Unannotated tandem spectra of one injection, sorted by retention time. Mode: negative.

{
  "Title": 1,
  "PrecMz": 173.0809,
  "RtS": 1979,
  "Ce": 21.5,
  "ms2": {"50.986": 6,"76.957": 8,"78.953": 8,"111.080": 49,"112.984": 13,"173.081": 100}
}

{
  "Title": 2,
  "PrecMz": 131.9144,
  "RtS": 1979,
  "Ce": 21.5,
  "ms2": {"99.924": 11,"100.932": 7,"115.919": 100}
}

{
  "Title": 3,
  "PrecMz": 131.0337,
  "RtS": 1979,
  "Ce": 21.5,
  "ms2": {"80.006": 13,"85.056": 15,"87.044": 78,"99.924": 52,"113.925": 100,"131.034": 17}
}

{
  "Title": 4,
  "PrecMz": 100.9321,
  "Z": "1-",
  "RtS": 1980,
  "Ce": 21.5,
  "ms2": {"52.064": 1,"69.973": 9,"69.977": 2,"100.932": 100}
}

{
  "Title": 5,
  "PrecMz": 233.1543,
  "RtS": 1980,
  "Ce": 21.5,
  "ms2": {"50.948": 2,"83.048": 3,"103.863": 2,"112.984": 11,"113.976": 2,"138.999": 26,"157.884": 6,"158.892": 6,"159.892": 6,"165.018": 2,"175.887": 2,"188.941": 6,"200.939": 22,"201.880": 2,"201.940": 24,"233.154": 100}
}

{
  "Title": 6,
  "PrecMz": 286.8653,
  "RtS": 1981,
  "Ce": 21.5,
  "ms2": {"71.024": 9,"71.028": 4,"112.984": 8,"160.887": 11,"254.875": 100,"255.876": 5,"286.866": 4}
}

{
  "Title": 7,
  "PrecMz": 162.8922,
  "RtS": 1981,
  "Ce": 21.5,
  "ms2": {"89.075": 3,"101.923": 9,"119.049": 4,"162.893": 100}
}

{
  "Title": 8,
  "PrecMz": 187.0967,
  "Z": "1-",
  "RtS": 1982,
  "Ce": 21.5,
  "ms2": {"60.971": 2,"99.925": 4,"100.932": 3,"115.919": 3,"125.096": 46,"142.897": 13,"143.897": 17,"158.892": 19,"159.893": 28,"187.097": 100}
}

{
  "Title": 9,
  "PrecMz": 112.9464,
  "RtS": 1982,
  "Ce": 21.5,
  "ms2": {"68.994": 100}
}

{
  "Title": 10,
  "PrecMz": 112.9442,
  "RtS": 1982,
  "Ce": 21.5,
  "ms2": {"68.994": 100}
}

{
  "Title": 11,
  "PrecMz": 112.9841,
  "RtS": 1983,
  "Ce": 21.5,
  "ms2": {"68.994": 100,"112.984": 10}
}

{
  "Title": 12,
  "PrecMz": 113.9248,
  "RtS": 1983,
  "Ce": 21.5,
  "ms2": {"59.049": 6,"68.994": 100,"69.998": 90,"70.929": 3,"70.933": 9,"97.930": 8,"113.925": 57}
}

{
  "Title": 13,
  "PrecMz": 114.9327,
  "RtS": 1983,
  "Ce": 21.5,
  "ms2": {"68.994": 32,"75.929": 2,"97.930": 8,"99.924": 35,"114.933": 100}
}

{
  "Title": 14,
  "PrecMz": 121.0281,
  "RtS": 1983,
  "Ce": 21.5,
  "ms2": {"50.311": 3,"70.927": 20,"82.258": 3,"104.169": 3,"121.028": 100}
}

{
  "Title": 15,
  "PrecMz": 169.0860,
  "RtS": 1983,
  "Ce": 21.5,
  "ms2": {"71.049": 12,"97.065": 4,"115.131": 5,"125.059": 6,"125.096": 100,"129.169": 4,"169.086": 37}
}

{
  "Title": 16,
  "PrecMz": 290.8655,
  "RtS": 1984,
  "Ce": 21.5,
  "ms2": {"164.888": 11,"258.876": 100,"290.866": 4}
}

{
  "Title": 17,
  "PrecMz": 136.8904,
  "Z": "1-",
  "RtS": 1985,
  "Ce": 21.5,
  "ms2": {"52.990": 2,"63.961": 1,"75.901": 1,"93.033": 5,"93.044": 4,"136.890": 100}
}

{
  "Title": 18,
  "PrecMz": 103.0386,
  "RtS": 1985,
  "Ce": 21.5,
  "ms2": {"53.973": 6,"57.033": 100,"59.049": 25,"62.916": 8,"103.039": 21}
}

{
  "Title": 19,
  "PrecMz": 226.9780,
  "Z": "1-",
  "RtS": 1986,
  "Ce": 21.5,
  "ms2": {"68.994": 7,"112.984": 100}
}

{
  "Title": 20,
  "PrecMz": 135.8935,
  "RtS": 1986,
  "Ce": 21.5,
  "ms2": {"93.033": 3,"107.140": 4,"135.894": 100}
}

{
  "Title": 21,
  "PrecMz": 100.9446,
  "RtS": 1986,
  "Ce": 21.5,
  "ms2": {"99.924": 34,"100.924": 46,"100.932": 100,"100.944": 36}
}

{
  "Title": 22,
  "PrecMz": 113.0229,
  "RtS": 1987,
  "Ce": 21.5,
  "ms2": {"68.994": 100}
}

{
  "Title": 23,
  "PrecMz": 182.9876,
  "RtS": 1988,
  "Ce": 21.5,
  "ms2": {"55.984": 4,"68.994": 12,"79.063": 4,"112.984": 100,"138.865": 5,"139.075": 5,"139.112": 6,"182.988": 6}
}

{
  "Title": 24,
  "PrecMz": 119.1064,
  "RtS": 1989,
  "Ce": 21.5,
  "ms2": {"61.987": 26,"81.958": 15,"93.871": 16,"99.924": 19,"100.924": 100,"101.923": 40,"101.929": 24}
}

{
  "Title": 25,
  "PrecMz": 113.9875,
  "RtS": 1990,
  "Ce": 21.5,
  "ms2": {"57.033": 5,"59.049": 5,"68.994": 100,"69.892": 9,"69.896": 19,"69.998": 93,"97.930": 9,"113.987": 19}
}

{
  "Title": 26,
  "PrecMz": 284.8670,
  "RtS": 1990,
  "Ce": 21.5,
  "ms2": {"112.984": 10,"158.889": 10,"252.877": 100}
}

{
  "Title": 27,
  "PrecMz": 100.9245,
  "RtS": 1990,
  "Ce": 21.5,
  "ms2": {"72.913": 2,"100.924": 100}
}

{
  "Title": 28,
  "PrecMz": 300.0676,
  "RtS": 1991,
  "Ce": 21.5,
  "ms2": {"68.994": 6,"112.984": 100,"187.941": 8,"199.850": 5,"211.940": 5,"231.932": 10,"243.930": 8,"255.928": 23,"263.889": 9}
}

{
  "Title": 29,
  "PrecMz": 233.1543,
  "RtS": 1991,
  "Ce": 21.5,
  "ms2": {"83.049": 2,"98.853": 1,"112.984": 9,"138.999": 22,"157.884": 3,"158.883": 2,"158.893": 3,"159.893": 6,"188.942": 5,"200.939": 19,"201.940": 20,"233.154": 100}
}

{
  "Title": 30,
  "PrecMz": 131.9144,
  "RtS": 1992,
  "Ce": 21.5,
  "ms2": {"70.869": 11,"99.924": 15,"100.932": 6,"115.919": 100}
}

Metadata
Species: Solanum lycopersicum
MS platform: Thermo Q Exactive Plus Orbitrap
Study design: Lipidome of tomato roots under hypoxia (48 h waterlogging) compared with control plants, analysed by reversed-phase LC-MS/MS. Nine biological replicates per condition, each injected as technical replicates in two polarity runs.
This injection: material: roots; strain: Moneymaker; extract: isopropanol/chloroform/methanol lipid extraction; method: C30 reversed phase, negative mode; treatment: hypoxia (48 h waterlogging)
Title: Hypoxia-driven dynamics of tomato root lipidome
